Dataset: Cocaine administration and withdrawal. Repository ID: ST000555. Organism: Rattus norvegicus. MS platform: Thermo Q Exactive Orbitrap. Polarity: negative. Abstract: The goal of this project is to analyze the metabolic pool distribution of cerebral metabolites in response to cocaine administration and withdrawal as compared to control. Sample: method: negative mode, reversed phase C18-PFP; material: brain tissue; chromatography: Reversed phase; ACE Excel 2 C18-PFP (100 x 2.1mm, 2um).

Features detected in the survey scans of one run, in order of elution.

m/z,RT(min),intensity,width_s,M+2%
190.0,1.74,7.7e3,2,-
538.9,1.74,5.9e3,1,-
854.2,1.75,1.2e4,6,-
410.2,1.75,3.3e4,2,-
549.3,1.75,9.0e3,2,-
221.1,1.75,6.6e3,2,-
383.2,1.76,2.5e4,2,-
362.2,1.76,2.2e4,2,13
469.3,1.76,9.0e3,2,-
513.8,1.76,8.2e3,2,-
131.1,1.77,1.8e4,2,-
562.2,1.77,1.4e4,2,15
542.0,1.78,1.7e4,2,-
365.1,1.78,8.1e3,3,-
187.2,1.78,7.8e3,2,-
544.0,1.78,7.7e3,2,-
694.0,1.78,6.8e3,1,-
257.2,1.79,2.8e4,2,-
545.0,1.80,2.6e4,2,-
606.3,1.80,6.7e3,3,-
782.2,1.80,5.6e3,5,-
684.2,1.81,1.6e4,2,19
458.2,1.81,1.6e4,2,-
977.1,1.81,9.9e3,3,-
467.1,1.81,9.5e3,2,-
739.8,1.81,6.8e3,2,-
751.1,1.81,6.5e3,3,-
202.1,1.82,2.7e4,3,-
130.1,1.82,1.5e4,3,-
190.1,1.82,1.3e4,2,15
662.9,1.82,8.5e3,3,-
355.1,1.82,6.0e3,2,-
390.1,1.82,2.3e4,3,-
900.0,1.82,2.1e4,3,-
609.3,1.82,2.0e4,3,14
593.3,1.82,1.2e4,3,-
551.0,1.82,9.5e3,3,-
522.2,1.82,7.4e3,2,-
647.1,1.82,6.3e3,2,-
922.2,1.82,5.9e3,2,-
